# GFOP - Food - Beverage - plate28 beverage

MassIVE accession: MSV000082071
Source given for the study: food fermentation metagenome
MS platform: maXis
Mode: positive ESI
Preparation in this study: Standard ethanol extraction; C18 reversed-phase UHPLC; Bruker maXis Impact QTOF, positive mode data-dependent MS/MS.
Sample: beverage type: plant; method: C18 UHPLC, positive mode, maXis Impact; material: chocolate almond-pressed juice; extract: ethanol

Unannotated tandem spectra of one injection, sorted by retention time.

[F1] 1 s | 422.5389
tall: 131.0017; 149.0129
medium: 167.0229; 413.9806

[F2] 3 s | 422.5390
tall: 131.0013; 149.0118; 167.0233
medium: 269.9361

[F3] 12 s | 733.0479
tall: 377.0178; 622.0305; 644.0103
medium: 131.0012; 149.0115; 167.0244; 602.0278; 623.0324; 645.0138
short: 115.0360

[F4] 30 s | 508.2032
tall: 120.0812; 166.0868
medium: 167.0907
short: 121.0842; 131.0491; 149.0592

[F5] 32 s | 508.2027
tall: 120.0813; 166.0867
medium: 167.0901
short: 121.0844; 131.0504; 149.0610

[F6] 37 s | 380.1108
tall: 181.0729; 203.0538
medium: 182.0736; 216.1229; 255.0395; 273.0512
short: 110.0694; 132.1016; 138.0671; 154.0875; 184.0981; 198.1137; 200.0920; 201.1253; 219.0213; 220.1163; 221.0611; 237.0298; 252.0725; 274.0528; 297.0507; 297.1436

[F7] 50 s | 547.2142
tall: 188.0712
medium: 146.0599; 189.0753; 205.0981
short: 159.0940; 206.1013

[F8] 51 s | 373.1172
tall: 194.0372
medium: 159.0670; 188.0704; 195.0391; 196.0352; 355.1045
short: 167.0800; 206.0387; 310.1587; 326.0805; 357.1063

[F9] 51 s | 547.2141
tall: 188.0713
medium: 189.0741; 205.0976
short: 146.0603; 159.0932; 206.1024

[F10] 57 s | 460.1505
tall: 136.0625
medium: 146.0591; 188.0724; 445.1587
short: 97.0281; 212.1317; 460.1451

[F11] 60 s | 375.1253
tall: 194.0372
medium: 195.0391; 196.0341; 227.0867; 375.1266
short: 123.0466; 140.0473; 151.0781; 159.0656; 207.0716; 228.0865; 355.1003

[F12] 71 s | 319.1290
tall: 301.1173
medium: 229.0974; 253.0943; 257.0920; 302.1224
short: 136.0735; 144.0811; 146.0615; 160.0758; 165.0616; 173.0733; 185.0706; 186.0770; 211.0836; 230.1041; 239.0839; 240.0935; 258.0952; 271.1113; 283.1040; 317.1244; 319.1286

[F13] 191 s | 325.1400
tall: 191.0817
medium: 173.0712; 175.0860; 192.0840
short: 120.0802; 121.0822; 145.0497; 145.0768; 147.0911; 148.1076; 177.1372; 182.0502; 208.0295; 307.1287

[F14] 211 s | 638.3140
tall: 229.1557; 326.2078
medium: 70.0662; 327.2108; 410.1683; 599.3903
short: 157.0937; 185.0962; 226.0863; 280.2021; 292.1298; 295.1050; 313.1139; 364.1595; 365.1528; 382.1760; 392.1530; 393.1415; 413.2386; 600.3913; 635.8311; 638.3158

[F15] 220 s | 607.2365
tall: 607.2363
medium: 445.1840
short: 120.0793; 123.0433; 129.1017; 136.0769; 147.0771; 173.0962; 189.0542; 219.1483; 240.0868; 287.0562; 303.0511; 313.0786; 325.1470; 430.1612; 444.1734; 446.1848; 604.2625; 605.2191

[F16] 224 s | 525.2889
tall: 525.2882
medium: 219.1019
short: 120.0827; 123.0463; 147.0832; 151.0375; 165.0549; 167.0752; 207.0997; 209.0876; 287.0576; 303.0852; 523.2614

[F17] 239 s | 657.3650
tall: 657.3672
medium: 147.0441; 347.0753
short: 136.0755; 148.0462; 151.0375; 266.1158; 317.0692; 328.1208; 348.0746; 349.0838; 351.2035; 655.2953

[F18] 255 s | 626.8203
tall: 623.0313; 624.0340
medium: 191.0723; 209.0810; 625.0433
short: 120.0794; 149.0619; 167.0729; 177.0561; 181.0506; 181.0878; 186.0882; 207.0654; 393.9721; 394.9815; 417.1606; 478.9915; 541.0096; 542.0087; 560.0259; 593.3070; 622.0256

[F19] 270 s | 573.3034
tall: 202.1078
medium: 145.0502; 203.1130; 573.3053
short: 123.1181; 216.1221; 228.1222; 284.1885; 326.1985; 360.1673; 373.1967

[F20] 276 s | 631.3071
tall: 260.1131
medium: 261.1165; 631.3076
short: 120.0834; 123.0444; 163.0404; 203.0541; 317.1003; 327.0859; 339.0872; 340.0945; 461.1213; 622.0378

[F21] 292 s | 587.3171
tall: 216.1234; 373.1970; 587.3171
medium: 123.1180; 125.0959; 202.1072; 326.1981; 374.2008; 558.0195
short: 115.0400; 124.1223; 159.0653; 176.0928; 217.1266; 228.1201; 242.1388; 298.2031; 333.1655; 399.2114; 455.9864; 585.2877

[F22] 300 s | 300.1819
tall: 286.0479
medium: 258.0536; 287.0505
short: 81.0697; 123.1180; 259.0553

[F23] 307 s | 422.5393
tall: 131.0029; 149.0134
medium: 167.0249; 351.9571; 415.9785

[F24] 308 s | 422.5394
tall: 131.0021; 149.0112; 167.0236
medium: 204.9701

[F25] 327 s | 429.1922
tall: 133.0641
medium: 105.0715; 134.0685
short: 250.1773; 387.2079

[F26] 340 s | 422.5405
tall: 131.0019; 149.0165
medium: 112.9927; 167.0220; 240.2500; 393.9737

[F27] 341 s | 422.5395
tall: 131.0014; 149.0123; 167.0232
medium: 297.4887; 317.4921; 376.5152

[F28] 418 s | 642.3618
tall: 188.0920; 339.2906
medium: 152.0705; 206.1034; 340.2946; 540.3166; 558.3202; 559.3202
short: 122.0606; 140.0701; 170.0828; 189.0907; 220.0365; 294.0763; 541.3102; 560.3327; 588.3273; 606.3384; 607.3548; 642.3580

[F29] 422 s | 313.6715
tall: 184.0726
medium: 104.1081; 112.9916; 125.0010; 131.0036; 136.9319; 139.0322; 149.0100; 154.9416; 158.0405; 167.0249; 167.0431; 180.9550; 198.9664; 210.9678; 216.9754; 228.9778; 258.0412
short: 86.0983; 162.9482; 163.0134; 273.0056

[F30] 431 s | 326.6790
tall: 184.0739
medium: 86.0986; 104.1077; 112.9916; 125.0011; 131.0009; 139.0299; 149.0126; 180.9569; 198.9694; 216.9802; 228.9788
short: 154.9417; 158.0430; 167.0234; 167.0428; 172.9534; 192.9608; 210.9688; 240.1033; 258.0408; 321.2115

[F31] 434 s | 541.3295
tall: 104.1077; 485.2649
medium: 146.9819; 339.2897; 486.2665
short: 86.0965; 184.0744; 340.2930; 475.2130; 504.3448; 539.3234; 541.3289

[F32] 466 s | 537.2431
tall: 195.0029; 199.0207; 321.1317; 368.1329; 535.3032
medium: 176.9913; 269.0414; 322.1368; 341.3062; 342.3102; 369.1358; 443.2434; 490.2420; 537.2449
short: 123.1191; 323.1118; 444.2393; 461.2648; 491.2497; 517.2859

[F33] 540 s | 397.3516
tall: 86.0970; 132.1017
medium: 184.0725; 256.3012; 284.3326; 285.3352
short: 81.0710; 87.0999; 156.1760; 184.1992; 254.2799

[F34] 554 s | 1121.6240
tall: 1121.6245
short: 335.2562; 336.2578; 365.1067; 843.3906

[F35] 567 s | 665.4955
tall: 665.4968
medium: 353.2304; 409.2578
short: 203.0532; 354.2341; 365.1163

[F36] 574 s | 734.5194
tall: 734.5184
short: 184.0757; 304.2671; 365.1012; 573.4924; 574.4863; 599.4268; 599.5072; 732.5465

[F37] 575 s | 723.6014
tall: 723.6014

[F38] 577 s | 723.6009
tall: 723.6039
short: 722.5134

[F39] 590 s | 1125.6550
tall: 1125.6543
short: 163.0596; 337.2754; 338.2767; 339.2867; 365.1089; 600.5119; 618.5204; 619.5209; 786.5001; 845.4111; 846.4253

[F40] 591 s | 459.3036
tall: 212.2396; 235.0518; 291.1150; 347.1770; 366.4103
medium: 213.2440; 236.0538; 292.1200; 348.1818; 367.4126
short: 91.0565; 92.0583; 159.0224; 198.2205; 349.1878; 403.2422

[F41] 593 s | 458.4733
tall: 212.2389; 366.4105; 458.4729
medium: 91.0547; 213.2411; 367.4141
short: 235.0536; 291.1161; 347.1814; 368.4212

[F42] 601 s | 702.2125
tall: 223.0631; 299.0629; 355.0696; 359.0298
medium: 167.0555; 225.0437; 281.0508; 285.0117; 286.0099; 297.0850; 300.0622; 356.0727; 357.0706; 360.0332; 361.0308; 365.1085; 371.1032; 429.0892; 430.0953
short: 149.0455; 373.0773; 445.1209

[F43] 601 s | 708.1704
tall: 708.1708
medium: 357.0713; 365.1064; 673.5015
short: 203.0548; 223.0599; 225.0418; 225.0602; 262.2545; 286.0100; 299.0619; 300.0634; 301.0556; 355.0722; 356.0701; 358.0702; 361.0253; 362.0280; 366.1081; 430.0890; 674.5102; 705.5309

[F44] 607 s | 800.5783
tall: 184.0738
medium: 797.5164; 798.5241
short: 185.0780; 519.2931; 782.5689; 783.5710

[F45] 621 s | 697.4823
tall: 599.5054; 600.5073
medium: 263.2369; 337.2781; 365.1100
short: 95.0854; 98.9852; 109.1003; 133.1063; 135.1190; 151.1529; 155.0099; 161.1337; 175.1497; 184.0777; 203.0551; 245.2238; 264.2405; 338.2790; 339.2770; 597.4936; 601.4976

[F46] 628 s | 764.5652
tall: 764.5648
short: 764.4364

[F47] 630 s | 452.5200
tall: 452.5202
medium: 312.3661
short: 187.0376

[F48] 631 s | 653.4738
tall: 653.4745
medium: 317.2083; 358.3126; 373.2343; 384.3293
short: 318.2095; 337.2784; 401.3514

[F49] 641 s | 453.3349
tall: 187.0372
medium: 188.0392; 312.3620; 453.3365
short: 184.2063

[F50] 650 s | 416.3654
tall: 151.0758
medium: 150.0675; 152.0789; 191.1076; 416.3656
short: 123.0806; 177.0919; 205.1236

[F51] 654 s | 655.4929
tall: 655.4921
short: 317.2097; 318.2148; 339.2912; 373.2330; 374.2372

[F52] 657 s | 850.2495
tall: 355.0705; 356.0720
medium: 223.0656; 281.0530; 285.0106; 299.0644; 300.0620; 357.0707; 359.0294; 360.0313; 371.1021; 372.1028; 429.0899
short: 149.0456; 167.0565; 286.0096; 297.0823; 361.0253; 373.0960; 415.0338; 430.0900; 685.5418

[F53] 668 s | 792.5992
tall: 792.5967
short: 657.5093

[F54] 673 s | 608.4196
tall: 608.4211
short: 283.2633; 324.2911; 605.4335

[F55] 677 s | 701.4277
tall: 645.3691
medium: 365.1057; 646.3743; 647.3768
short: 203.0544; 366.1094; 699.6098

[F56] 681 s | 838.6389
tall: 838.6390
short: 662.6035

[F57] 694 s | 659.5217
tall: 659.5239
short: 321.2414; 322.2461; 339.2942; 377.2636; 657.5082; 657.5730

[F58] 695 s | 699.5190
tall: 699.5195
medium: 319.2238; 639.4998; 640.4932
short: 80.9482; 109.1034; 311.2914; 381.3004; 417.2658; 599.5043; 601.5152; 697.6125

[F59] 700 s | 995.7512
tall: 995.7540
short: 381.2640; 382.2651; 637.4882; 699.5165

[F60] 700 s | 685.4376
tall: 685.4373
short: 137.0590
